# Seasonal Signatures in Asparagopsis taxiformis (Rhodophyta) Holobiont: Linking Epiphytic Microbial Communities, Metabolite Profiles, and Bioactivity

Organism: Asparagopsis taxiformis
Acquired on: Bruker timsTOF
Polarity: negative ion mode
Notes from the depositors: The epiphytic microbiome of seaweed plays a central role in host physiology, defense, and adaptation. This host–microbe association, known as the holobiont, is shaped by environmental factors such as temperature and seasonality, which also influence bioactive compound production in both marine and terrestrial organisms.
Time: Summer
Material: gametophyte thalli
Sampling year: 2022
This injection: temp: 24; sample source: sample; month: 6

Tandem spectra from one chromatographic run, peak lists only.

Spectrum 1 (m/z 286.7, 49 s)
#m/z	Relative
286.7	1000

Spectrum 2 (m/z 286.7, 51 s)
#m/z	Relative
286.7	1000

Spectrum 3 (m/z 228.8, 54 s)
#m/z	Relative
126.9	1000

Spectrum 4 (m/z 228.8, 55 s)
#m/z	Relative
168.9	1000

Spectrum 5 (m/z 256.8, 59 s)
#m/z	Relative
118.9	1000
120.9	193
256.8	712

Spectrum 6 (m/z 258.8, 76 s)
#m/z	Relative
118.9	471
120.9	428
258.8	1000

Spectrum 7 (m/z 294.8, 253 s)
#m/z	Relative
188.9	930
294.7	1000

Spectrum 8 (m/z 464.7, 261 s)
#m/z	Relative
180.8	1000
182.8	848

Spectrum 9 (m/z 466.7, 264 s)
#m/z	Relative
126.9	1000
182.8	245
184.8	240

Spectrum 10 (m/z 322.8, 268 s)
#m/z	Relative
126.9	1000

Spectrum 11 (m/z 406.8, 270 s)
#m/z	Relative
126.9	1000
248.9	727

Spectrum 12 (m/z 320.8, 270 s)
#m/z	Relative
218.8	1000

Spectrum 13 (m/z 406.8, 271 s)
#m/z	Relative
162.8	385
246.9	1000
248.9	539

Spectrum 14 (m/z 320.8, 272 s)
#m/z	Relative
126.9	1000
304.0	938

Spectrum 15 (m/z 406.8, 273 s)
#m/z	Relative
246.9	1000
247.9	339
248.9	934

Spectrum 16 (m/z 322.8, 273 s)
#m/z	Relative
126.9	1000

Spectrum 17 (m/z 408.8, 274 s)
#m/z	Relative
162.8	659
246.9	435
246.9	494
248.9	1000

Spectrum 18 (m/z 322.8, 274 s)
#m/z	Relative
126.9	1000

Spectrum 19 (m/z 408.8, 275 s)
#m/z	Relative
189.0	176
248.9	1000

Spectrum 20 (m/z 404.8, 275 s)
#m/z	Relative
126.9	595
246.9	1000

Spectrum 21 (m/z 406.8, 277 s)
#m/z	Relative
160.8	215
246.9	1000
248.9	463

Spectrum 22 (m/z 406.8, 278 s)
#m/z	Relative
160.8	216
162.8	173
182.8	173
246.9	1000
248.9	398

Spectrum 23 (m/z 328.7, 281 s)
#m/z	Relative
160.8	1000

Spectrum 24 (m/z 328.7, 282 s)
#m/z	Relative
160.8	1000

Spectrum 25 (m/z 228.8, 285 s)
#m/z	Relative
113.0	1000

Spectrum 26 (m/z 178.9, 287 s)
#m/z	Relative
178.8	1000

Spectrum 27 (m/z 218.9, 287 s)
#m/z	Relative
116.9	1000

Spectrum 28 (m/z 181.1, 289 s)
#m/z	Relative
180.8	1000

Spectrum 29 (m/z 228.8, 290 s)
#m/z	Relative
126.9	1000

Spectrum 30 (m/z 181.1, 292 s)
#m/z	Relative
100.9	263
180.8	1000
